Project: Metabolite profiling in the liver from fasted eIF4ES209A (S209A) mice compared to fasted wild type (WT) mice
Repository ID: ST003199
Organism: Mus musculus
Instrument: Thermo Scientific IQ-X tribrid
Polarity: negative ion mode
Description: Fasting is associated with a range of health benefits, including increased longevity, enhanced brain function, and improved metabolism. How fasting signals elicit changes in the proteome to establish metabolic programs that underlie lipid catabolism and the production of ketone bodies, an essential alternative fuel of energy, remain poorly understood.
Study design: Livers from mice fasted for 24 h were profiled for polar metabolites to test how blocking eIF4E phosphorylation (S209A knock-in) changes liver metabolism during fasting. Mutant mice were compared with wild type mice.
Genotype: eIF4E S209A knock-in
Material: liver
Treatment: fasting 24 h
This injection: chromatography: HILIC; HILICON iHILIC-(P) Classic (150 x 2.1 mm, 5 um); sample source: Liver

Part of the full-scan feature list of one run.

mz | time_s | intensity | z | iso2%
177.040 | 395 | 5.7e5 | 1 | 1
391.109 | 395 | 5.4e5 | 1 | 5
75.009 | 395 | 1.8e5 | 1 | 4
171.066 | 397 | 1.8e5 | 1 | -
102.056 | 400 | 1.7e6 | 1 | -
89.024 | 400 | 3.0e5 | - | -
165.019 | 406 | 2.5e5 | 1 | -
376.136 | 406 | 2.3e5 | 1 | -
116.072 | 406 | 2.2e5 | 1 | -
348.087 | 409 | 5.9e5 | 1 | 4
308.099 | 409 | 4.6e5 | 1 | 2
347.103 | 409 | 2.7e5 | 1 | -
91.022 | 409 | 2.6e5 | - | -
94.981 | 409 | 2.4e5 | - | -
165.040 | 411 | 1.1e6 | 1 | 1
320.092 | 411 | 2.3e5 | 1 | -
115.004 | 412 | 2.4e5 | - | -
147.030 | 414 | 5.3e5 | 1 | 1
129.019 | 414 | 4.9e5 | - | -
191.020 | 414 | 3.6e5 | 1 | 1
88.040 | 414 | 2.6e5 | - | -
123.902 | 414 | 2.2e5 | - | -
371.083 | 414 | 2.1e5 | 1 | 4
87.009 | 414 | 2.0e5 | 1 | -
115.004 | 415 | 5.9e5 | - | -
383.114 | 418 | 3.5e5 | 1 | 4
175.025 | 420 | 8.7e6 | 1 | 1
124.002 | 420 | 2.2e5 | - | -
508.129 | 420 | 2.0e5 | 1 | 12
174.017 | 421 | 6.6e5 | 1 | -
124.009 | 421 | 6.5e5 | - | -
300.040 | 423 | 5.8e5 | 1 | 6
999.110 | 423 | 2.3e5 | - | -
124.007 | 424 | 4.5e7 | 1 | 5
249.022 | 424 | 6.0e6 | 1 | 9
499.052 | 424 | 2.7e6 | 1 | 18
572.080 | 424 | 1.6e6 | 1 | 5
79.957 | 424 | 1.6e6 | - | -
749.081 | 424 | 1.4e6 | 1 | 31
874.095 | 424 | 1.2e6 | 1 | 34
624.066 | 424 | 1.2e6 | 1 | 24
118.051 | 424 | 3.9e5 | 1 | -
125.007 | 424 | 3.3e5 | - | -
285.537 | 424 | 2.4e5 | 2 | -
288.120 | 426 | 1.0e6 | 1 | 1
413.135 | 426 | 4.5e5 | 1 | 4
399.095 | 438 | 2.5e5 | 1 | -
195.051 | 439 | 1.3e7 | 1 | 1
88.040 | 439 | 2.3e6 | 1 | 1
113.025 | 439 | 3.3e5 | 1 | -
159.030 | 439 | 2.2e5 | 1 | -
189.077 | 441 | 5.0e5 | 1 | -
94.981 | 441 | 4.1e5 | - | -
89.024 | 441 | 3.5e5 | 1 | 9
146.046 | 441 | 2.0e5 | 1 | -
88.040 | 442 | 8.1e6 | 1 | -
154.062 | 442 | 1.1e6 | 1 | -
98.007 | 442 | 1.0e6 | 1 | 4
228.081 | 442 | 8.8e5 | 1 | 4
457.170 | 442 | 3.4e5 | 1 | 7
307.115 | 442 | 3.1e5 | 1 | 2
169.008 | 442 | 2.8e5 | 1 | 5
353.096 | 442 | 2.3e5 | 1 | 9
125.018 | 444 | 5.8e6 | 1 | 5
246.098 | 444 | 6.7e5 | 1 | -
171.007 | 445 | 2.2e6 | 1 | 1
154.062 | 445 | 1.5e6 | 1 | -
130.062 | 445 | 6.7e5 | 1 | -
256.096 | 445 | 3.1e5 | 1 | -
387.165 | 445 | 2.4e5 | 1 | -
242.080 | 445 | 1.9e5 | 1 | -
318.096 | 447 | 5.8e5 | 1 | 2
197.022 | 447 | 2.4e5 | 1 | -
88.041 | 448 | 2.5e6 | - | -
202.072 | 450 | 8.6e5 | 1 | 1
87.009 | 450 | 1.8e5 | - | -
286.060 | 453 | 1.8e7 | 1 | 4
166.018 | 453 | 2.4e6 | 1 | 4
573.128 | 453 | 1.0e6 | 1 | 8
664.118 | 453 | 7.5e5 | 1 | 6
191.020 | 453 | 5.3e5 | 1 | -
129.019 | 453 | 5.2e5 | 1 | -
187.061 | 453 | 2.2e5 | 1 | -
331.555 | 453 | 1.7e5 | 2 | -
633.123 | 454 | 1.6e6 | 1 | 8
147.030 | 454 | 8.5e5 | 1 | 1
87.009 | 454 | 2.5e5 | 1 | -
346.056 | 457 | 2.6e7 | 1 | 2
693.119 | 457 | 3.7e6 | 1 | 6
145.062 | 458 | 1.9e7 | 1 | 1
127.051 | 458 | 1.8e6 | 1 | -
324.094 | 458 | 6.7e5 | 1 | 2
134.047 | 458 | 2.8e5 | 1 | -
306.068 | 458 | 2.7e5 | - | -
593.144 | 458 | 2.3e5 | 1 | 10
109.041 | 458 | 1.8e5 | 1 | 5
161.046 | 460 | 4.2e6 | 1 | 1
653.139 | 460 | 2.8e6 | 1 | 7
99.045 | 460 | 4.0e5 | 1 | -
131.046 | 460 | 2.9e5 | 1 | -
200.056 | 460 | 2.0e5 | 1 | -
306.076 | 461 | 2.0e7 | 1 | 4
78.959 | 461 | 1.3e6 | - | -
152.535 | 461 | 1.1e6 | 2 | -
272.089 | 461 | 2.1e5 | 1 | -
613.160 | 461 | 1.8e5 | 1 | 9
110.985 | 463 | 2.5e6 | 1 | -
145.051 | 463 | 8.9e5 | - | -
78.959 | 464 | 1.6e6 | - | -
969.186 | 464 | 2.4e5 | 1 | 12
188.056 | 466 | 7.8e6 | 1 | 1
170.046 | 466 | 4.3e5 | 1 | -
146.046 | 467 | 1.1e7 | 1 | 1
662.102 | 467 | 2.5e6 | 1 | 6
540.054 | 467 | 2.1e6 | 1 | 4
128.035 | 467 | 1.9e6 | 1 | 1
264.041 | 467 | 1.1e6 | 1 | 1
102.056 | 467 | 9.2e5 | 1 | -
809.155 | 467 | 3.7e5 | 1 | 8
121.041 | 472 | 7.6e5 | 1 | -
166.029 | 472 | 2.6e5 | 1 | -
74.025 | 473 | 1.2e6 | 1 | 1
193.035 | 473 | 7.4e5 | 1 | 2
103.004 | 473 | 3.5e5 | 1 | -
74.025 | 475 | 2.1e6 | 1 | 1
195.051 | 475 | 1.5e6 | 1 | 1
104.035 | 475 | 7.5e5 | 1 | -
135.030 | 475 | 3.9e5 | 1 | 2
165.019 | 475 | 3.6e5 | 1 | -
298.024 | 475 | 2.8e5 | 1 | 4
175.025 | 475 | 2.3e5 | 1 | -
129.019 | 475 | 2.1e5 | - | -
200.057 | 475 | 1.9e5 | 1 | -
74.025 | 476 | 2.6e6 | 1 | -
254.982 | 476 | 9.4e5 | 1 | 4
220.065 | 476 | 4.6e5 | 1 | 4
205.072 | 478 | 1.3e6 | 1 | 1
147.030 | 478 | 5.6e5 | - | -
468.130 | 478 | 1.8e5 | 1 | -
132.030 | 479 | 4.8e6 | 1 | 1
174.041 | 479 | 1.6e6 | 1 | 1
211.038 | 479 | 1.9e5 | 1 | -
115.004 | 479 | 1.8e5 | 1 | -
160.062 | 481 | 3.9e6 | 1 | 1
262.093 | 481 | 2.3e5 | 1 | 11
142.051 | 481 | 2.2e5 | 1 | -
273.038 | 482 | 1.8e6 | 1 | 2
96.970 | 482 | 1.3e6 | - | -
214.049 | 482 | 1.3e6 | 1 | 3
382.551 | 482 | 1.2e6 | 2 | -
766.108 | 482 | 1.1e6 | 1 | 10
182.059 | 484 | 3.9e5 | 1 | -
244.059 | 484 | 3.7e5 | 1 | -
78.959 | 484 | 3.6e5 | - | -
224.024 | 485 | 1.8e6 | 1 | 4
96.970 | 485 | 1.2e6 | - | -
131.035 | 485 | 5.4e5 | 1 | -
218.067 | 488 | 1.9e6 | 1 | 1
357.104 | 488 | 4.0e5 | 1 | 3
156.030 | 490 | 3.2e6 | 1 | 1
112.041 | 490 | 4.1e5 | 1 | -
161.046 | 492 | 5.3e6 | 1 | 1
143.035 | 492 | 7.7e5 | 1 | -
99.045 | 492 | 5.8e5 | 1 | -
101.024 | 492 | 5.6e5 | 1 | -
390.081 | 492 | 2.8e5 | 1 | -
174.088 | 492 | 2.1e5 | 1 | -
78.959 | 493 | 7.4e5 | - | -
171.006 | 495 | 1.0e7 | 1 | 1
343.020 | 495 | 3.0e6 | 1 | 3
270.932 | 495 | 1.9e5 | 1 | -
78.959 | 496 | 7.8e5 | - | -
73.029 | 498 | 9.7e5 | 1 | -
495.042 | 499 | 9.2e5 | 1 | 4
118.023 | 499 | 5.2e5 | - | -
401.026 | 499 | 2.2e5 | 1 | -
211.001 | 499 | 1.9e5 | - | -
117.019 | 501 | 1.1e7 | 1 | 1
323.029 | 501 | 3.8e6 | 1 | 2
229.012 | 501 | 1.0e6 | 1 | 2
647.064 | 501 | 4.7e5 | 1 | 6
99.009 | 501 | 4.0e5 | 1 | -
553.048 | 501 | 2.3e5 | 1 | 4
73.029 | 502 | 9.9e5 | 1 | -
103.004 | 502 | 1.8e5 | 1 | -
147.030 | 504 | 3.9e6 | 1 | 1
129.019 | 504 | 1.1e6 | 1 | 1
487.100 | 504 | 4.3e5 | 1 | 4
428.027 | 504 | 2.8e5 | 1 | -
112.041 | 507 | 3.1e5 | - | -
606.074 | 510 | 4.3e6 | 1 | 5
302.534 | 510 | 5.0e5 | 2 | -
121.041 | 510 | 3.3e5 | - | -
124.007 | 510 | 2.9e5 | - | -
210.008 | 510 | 2.5e5 | 1 | 5
166.018 | 510 | 1.8e5 | - | -
210.029 | 512 | 1.8e5 | - | -
91.022 | 513 | 2.7e5 | 1 | -
298.070 | 515 | 3.9e6 | 1 | 2
597.147 | 515 | 3.5e5 | 1 | -
